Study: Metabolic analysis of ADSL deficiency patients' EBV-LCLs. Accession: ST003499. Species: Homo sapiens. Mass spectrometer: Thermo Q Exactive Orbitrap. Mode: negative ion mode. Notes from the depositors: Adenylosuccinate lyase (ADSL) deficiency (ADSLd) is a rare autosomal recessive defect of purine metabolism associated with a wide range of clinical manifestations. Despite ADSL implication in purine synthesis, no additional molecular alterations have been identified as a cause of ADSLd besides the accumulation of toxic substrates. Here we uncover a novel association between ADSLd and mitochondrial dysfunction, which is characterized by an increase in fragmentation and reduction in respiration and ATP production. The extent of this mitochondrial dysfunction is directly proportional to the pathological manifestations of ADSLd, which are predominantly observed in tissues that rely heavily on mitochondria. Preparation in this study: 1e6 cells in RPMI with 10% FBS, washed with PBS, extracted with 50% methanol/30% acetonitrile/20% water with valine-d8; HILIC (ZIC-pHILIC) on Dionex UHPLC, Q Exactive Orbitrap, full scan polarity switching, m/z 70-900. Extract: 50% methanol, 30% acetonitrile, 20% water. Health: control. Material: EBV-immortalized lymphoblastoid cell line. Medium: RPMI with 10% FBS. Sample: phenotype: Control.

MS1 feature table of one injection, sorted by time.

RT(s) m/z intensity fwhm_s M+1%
303 129.092 7.1e5 10 -
304 137.036 2.1e5 37 -
304 140.978 1.2e5 117 -
304 290.030 8.5e4 112 -
304 156.943 6.5e4 115 -
304 219.209 6.4e4 23 -
305 188.939 2.4e5 121 -
306 80.917 2.8e5 19 -
306 125.900 2.0e5 22 -
308 128.072 9.0e4 87 -
308 83.036 7.9e4 83 -
309 76.970 3.1e5 13 -
309 250.037 1.3e5 128 -
311 84.009 7.9e5 32 -
311 78.919 2.5e5 49 -
311 214.022 5.5e4 18 -
313 244.906 6.8e4 92 -
314 203.083 7.9e5 19 12
314 142.051 1.3e5 24 -
315 76.970 3.1e5 14 -
315 114.936 1.3e5 56 -
315 220.083 9.7e4 51 -
316 225.065 8.2e4 18 -
318 228.932 5.0e5 115 -
318 219.164 1.1e5 52 -
319 390.189 7.2e4 28 -
320 259.130 6.2e4 43 -
321 180.034 1.7e5 25 -
323 102.056 6.6e5 11 -
323 194.906 6.4e5 123 -
323 235.954 2.0e5 105 -
323 119.035 1.5e5 85 -
323 458.216 6.4e4 27 -
324 95.980 4.5e5 52 -
324 125.900 2.0e5 15 -
324 272.922 7.0e4 107 -
325 152.996 1.1e5 27 -
325 272.883 1.0e5 90 -
326 129.092 7.0e5 33 -
326 80.917 2.8e5 5 -
326 195.906 1.1e5 120 -
326 140.035 7.1e4 85 -
328 102.056 6.5e5 20 -
329 73.030 5.0e5 16 -
329 85.030 4.8e5 77 6
329 232.925 4.0e5 96 -
329 174.955 2.1e5 96 -
329 117.929 7.0e4 97 -
330 154.947 4.2e5 107 -
330 96.978 3.3e5 47 -
330 76.970 3.3e5 13 -
330 173.957 3.0e5 101 -
330 312.915 9.7e4 87 -
330 313.931 8.2e4 88 -
330 134.973 7.1e4 100 -
332 144.975 4.6e5 135 -
332 125.900 2.2e5 6 -
332 242.078 1.5e5 16 -
333 84.009 7.2e5 15 -
333 268.925 8.0e4 87 -
334 206.950 1.7e5 116 -
334 312.012 1.2e5 109 -
334 377.983 8.8e4 90 -
335 334.897 1.9e5 82 -
335 219.190 5.6e4 27 -
337 78.919 3.5e5 11 -
337 125.900 2.0e5 13 -
337 233.924 6.9e4 59 -
339 80.917 4.8e5 13 -
339 294.904 2.0e5 112 -
339 400.868 1.3e5 71 -
340 243.062 4.5e5 16 -
342 78.919 5.1e5 5 -
342 162.960 5.0e5 120 -
342 105.019 3.4e5 25 -
342 146.082 1.5e5 21 -
342 268.740 8.0e4 97 -
343 76.970 2.9e5 6 -
343 266.741 9.1e4 38 -
343 226.761 8.8e4 30 -
343 160.849 6.4e4 21 -
344 222.765 4.2e5 40 -
344 220.767 1.9e5 33 -
345 167.852 5.0e5 29 -
345 224.763 3.2e5 39 -
345 171.077 5.6e4 40 -
347 129.092 7.1e5 6 -
348 80.917 6.9e5 15 -
348 76.970 3.2e5 6 -
348 150.042 6.2e4 16 -
349 300.009 7.1e5 32 11
349 78.919 6.6e5 14 -
349 102.056 6.0e5 6 -
349 252.884 3.0e5 33 -
349 330.862 7.2e4 25 -
351 254.882 3.5e5 28 -
352 169.850 6.8e5 34 -
352 142.917 4.2e5 27 -
352 140.919 3.6e5 28 7
352 171.848 2.2e5 28 -
352 332.860 7.5e4 29 -
352 249.782 6.1e4 35 -
353 76.970 3.2e5 5 -
353 191.104 6.2e4 14 -
356 116.929 4.1e5 15 -
356 219.187 1.2e5 21 -
356 96.985 9.0e4 129 -
357 80.012 3.8e5 14 -
357 187.098 1.4e5 63 -
358 260.129 8.2e4 139 -
358 263.183 6.1e4 20 -
358 444.199 5.6e4 33 -
359 76.970 3.1e5 6 -
359 149.045 3.1e5 34 -
359 298.087 2.9e5 23 -
359 208.104 1.0e5 19 -
359 336.051 6.3e4 19 -
359 156.955 5.5e4 45 -
361 73.030 5.1e5 43 -
361 271.234 1.9e5 19 -
361 124.117 1.4e5 6 -
361 180.067 9.5e4 116 -
361 345.212 7.2e4 21 -
361 231.087 6.1e4 10 -
361 124.113 5.8e4 9 -
362 146.966 2.6e5 52 -
362 164.114 2.0e5 19 -
362 124.136 1.0e5 9 -
362 270.079 7.0e4 16 -
362 376.044 6.8e4 10 -
362 290.037 6.4e4 24 -
363 123.116 4.9e5 11 -
363 96.977 3.4e5 35 -
363 125.900 3.0e5 6 -
363 124.117 1.6e5 10 -
363 124.109 1.2e5 11 -
363 297.135 5.6e4 15 -
364 381.204 7.9e4 123 -
366 98.967 1.7e5 10 -
366 125.119 9.7e4 19 -
366 185.046 7.8e4 150 -
366 212.024 6.4e4 15 -
367 132.868 6.4e5 5 -
367 123.116 4.9e5 10 -
367 114.056 4.5e5 6 -
367 127.897 2.1e5 18 -
367 114.936 1.2e5 21 -
368 129.092 7.2e5 26 -
368 125.900 5.0e5 15 -
368 76.970 3.0e5 8 -
368 223.798 1.8e5 11 -
368 221.801 1.4e5 13 -
368 225.796 8.8e4 13 -
368 139.976 5.8e4 18 -
369 102.056 5.9e5 13 -
369 95.980 4.2e5 41 -
369 116.929 3.6e5 10 -
371 220.008 1.8e5 26 -
371 124.136 9.9e4 9 -
371 219.210 5.7e4 9 -
371 99.082 5.5e4 46 -
372 84.009 7.3e5 60 -
372 75.009 2.0e5 18 -
372 124.107 6.5e4 25 -
372 135.025 6.4e4 11 -
373 98.967 8.2e5 8 -
374 261.167 6.2e4 8 -
376 151.061 3.3e5 20 -
376 214.783 5.9e4 9 -
376 178.843 5.6e4 26 -
377 246.898 8.4e4 13 -
377 174.012 6.0e4 11 -
378 129.092 7.3e5 21 -
378 115.059 3.4e5 6 -
378 180.926 1.5e5 13 -
378 224.013 9.5e4 16 -
378 200.889 6.0e4 9 -
379 94.925 2.6e5 6 -
379 96.978 2.4e5 8 -
379 172.015 1.3e5 14 -
379 182.923 7.6e4 10 -
379 158.944 7.4e4 16 -
379 288.022 5.6e4 13 -
381 251.148 6.2e4 28 -
382 96.960 9.5e4 15 -
382 198.892 9.4e4 10 -
382 192.988 7.0e4 25 -
382 176.843 6.5e4 23 -
383 356.121 1.4e5 33 -
383 154.037 7.1e4 33 -
384 249.920 1.9e5 18 -
384 308.995 1.8e5 28 -
384 251.918 1.2e5 16 -
384 172.842 8.2e4 11 -
386 247.923 1.7e5 16 -
386 418.184 8.4e4 9 -
386 114.043 6.8e4 11 -
386 94.993 6.0e4 13 -
387 173.829 4.5e5 29 -
387 75.009 2.2e5 9 -
387 137.892 1.7e5 41 -
387 347.888 5.7e4 8 -
388 135.895 4.6e5 21 -
388 132.900 2.2e5 34 -
388 419.177 1.1e5 31 -
388 174.839 8.1e4 14 -
388 120.949 7.0e4 18 -
388 267.075 6.1e4 14 -
388 254.080 5.9e4 9 -
388 92.996 5.8e4 6 -
389 114.052 1.3e5 11 -
389 114.059 1.3e5 20 -
389 220.083 8.5e4 23 -
389 132.921 8.2e4 18 -
389 217.072 7.0e4 14 -
389 140.986 6.2e4 31 -
389 203.056 5.8e4 15 -
391 197.808 6.8e5 5 -
391 160.842 5.7e5 6 -
391 195.811 5.6e5 5 -
391 162.839 4.8e5 5 -
391 74.962 3.6e5 46 -
391 153.869 8.3e4 16 -
391 135.037 7.8e4 31 -
391 207.088 6.4e4 13 -
391 311.102 5.6e4 10 -
392 240.065 2.5e5 33 -
392 192.088 1.7e5 26 -
392 135.026 1.2e5 23 -
392 242.062 9.6e4 31 -
392 199.007 9.6e4 156 -
392 191.020 8.7e4 19 -
392 386.183 7.5e4 23 -
392 334.992 5.6e4 18 -
393 130.957 6.1e5 23 -
393 272.795 1.2e5 36 -
393 96.966 1.1e5 24 -
393 185.022 1.1e5 35 -
393 226.049 1.0e5 29 -
393 134.897 9.9e4 38 -
393 190.016 9.5e4 92 -
394 417.181 3.2e5 31 -
394 257.063 2.8e5 26 -
394 226.109 8.4e4 38 -
394 219.164 7.8e4 9 -
394 223.109 7.2e4 28 -
394 177.034 6.7e4 26 -
394 333.112 6.6e4 13 -
394 245.103 5.6e4 19 -
394 218.067 5.5e4 14 -
396 275.099 2.4e5 35 -
396 243.087 1.0e5 25 -
396 281.091 9.6e4 29 -
396 115.053 9.1e4 14 -
396 279.053 7.2e4 9 -
397 195.811 6.1e5 5 -
397 162.839 5.8e5 5 -
397 160.842 5.8e5 5 -
397 174.829 5.5e5 29 -
397 199.805 4.9e5 6 -
397 138.860 2.6e5 48 -
397 114.052 1.3e5 20 -
397 252.884 1.0e5 25 -
397 191.056 8.1e4 34 -
397 216.088 6.2e4 16 -
397 214.884 5.5e4 6 -
398 152.872 3.6e5 24 -
398 147.030 1.6e5 24 -
398 259.060 1.6e5 25 -
398 324.763 1.3e5 25 -
398 386.716 1.3e5 35 -
398 261.055 1.2e5 20 -
398 194.997 9.9e4 13 -
398 114.068 8.0e4 15 -
398 244.119 7.3e4 24 -
398 172.062 5.9e4 14 -
399 129.092 6.2e5 19 -
399 87.009 2.9e5 139 -
399 210.842 2.4e5 36 -
399 328.757 1.9e5 34 -
399 96.977 1.7e5 6 -
399 135.014 1.0e5 24 -
399 444.675 1.0e5 28 -
399 258.075 6.1e4 10 -
399 271.119 6.0e4 20 -
399 150.033 5.8e4 11 -
399 190.072 5.4e4 19 -
401 268.801 5.0e5 35 -
401 188.093 4.3e5 30 -
401 75.009 2.7e5 160 -
401 326.760 2.1e5 33 -
401 98.974 1.8e5 15 -
401 242.104 1.2e5 30 -
401 384.719 1.1e5 28 -
401 421.931 8.7e4 35 -
401 562.589 6.6e4 28 -
401 347.138 6.3e4 10 -
402 270.798 3.3e5 36 -
402 266.804 3.1e5 35 -
402 154.869 2.2e5 26 -
402 99.926 9.4e4 28 -
402 361.975 8.9e4 38 -
402 270.075 8.0e4 25 -
402 502.633 7.7e4 24 -
402 141.924 6.7e4 25 -
402 229.108 5.7e4 10 -
403 273.102 7.0e5 35 16
403 329.153 1.2e5 28 -
403 233.103 6.4e4 23 -
405 96.922 3.8e5 15 -
405 479.889 9.7e4 18 -
405 504.630 8.2e4 28 -
405 446.672 7.5e4 24 -
405 419.934 6.6e4 28 -
405 560.592 5.8e4 28 -
406 270.899 1.0e5 19 -
406 442.677 8.2e4 33 -
407 112.041 1.7e5 233 -
407 85.004 1.5e5 211 -
407 238.049 8.8e4 34 -
407 366.977 7.8e4 19 -
408 212.929 3.6e5 19 -
408 268.902 2.3e5 31 -
408 239.004 1.3e5 26 -
408 173.957 1.1e5 16 -
408 316.981 9.7e4 15 -
408 132.030 9.5e4 29 -
408 328.169 7.0e4 25 -
408 229.049 6.9e4 11 -
410 154.947 2.0e5 16 -
410 289.909 1.6e5 19 -
410 170.102 1.0e5 20 -
410 80.975 9.6e4 29 -
410 330.754 9.4e4 34 -
410 234.922 8.7e4 16 -
410 178.054 7.2e4 29 -
410 346.891 6.2e4 6 -
410 189.096 6.1e4 9 -
410 442.867 5.8e4 10 -
411 115.040 4.8e5 89 -
411 287.912 4.6e5 16 -
411 364.890 3.7e5 15 24
411 142.051 3.2e5 87 -
411 233.924 1.7e5 14 -
411 196.065 1.7e5 34 -
411 198.954 1.4e5 13 -
411 252.942 1.4e5 13 -
411 174.955 1.0e5 7 -
411 346.879 1.0e5 16 -
411 331.919 7.3e4 13 -
411 388.713 6.8e4 28 -
411 105.019 6.7e4 16 -
411 254.939 6.7e4 11 -
411 249.058 5.7e4 10 -
411 537.848 5.7e4 26 -
411 118.051 5.6e4 13 -
412 312.909 3.0e5 14 28
412 98.974 2.2e5 21 -
412 205.075 1.4e5 14 -
412 154.881 1.3e5 28 -
412 290.906 8.7e4 20 -
412 112.999 6.2e4 10 -
413 152.884 3.6e5 33 -
413 310.902 1.4e5 14 -
413 318.061 1.4e5 13 -
413 336.899 1.2e5 15 -
413 88.004 1.0e5 28 -
413 282.084 9.9e4 14 -
413 142.973 6.4e4 5 -
413 390.887 6.1e4 10 -
413 212.883 5.8e4 11 -
413 134.943 5.7e4 11 -
415 150.887 4.3e5 28 -
415 330.919 3.8e5 14 -
415 174.947 2.4e5 10 -
415 253.087 2.3e5 63 -
415 130.889 1.8e5 9 -
415 128.892 1.7e5 8 -
415 332.916 1.6e5 13 -
415 304.016 1.5e5 34 -
415 132.946 1.5e5 13 -
415 119.947 1.0e5 15 -
415 108.902 9.2e4 23 -
415 292.892 9.1e4 10 -
415 329.923 9.0e4 13 -
415 258.921 9.0e4 13 -
415 70.946 8.1e4 6 -
415 144.870 7.5e4 13 -
415 110.899 7.4e4 15 -
415 306.077 6.1e4 13 -
415 207.072 6.1e4 11 -
416 197.093 2.5e5 19 -
416 406.903 1.7e5 14 -
416 311.912 9.1e4 15 -
416 72.943 8.5e4 10 -
416 276.932 7.7e4 8 -
416 146.867 6.8e4 13 -
416 168.078 5.4e4 26 -
417 112.986 4.7e5 53 -
417 116.035 1.6e5 42 -
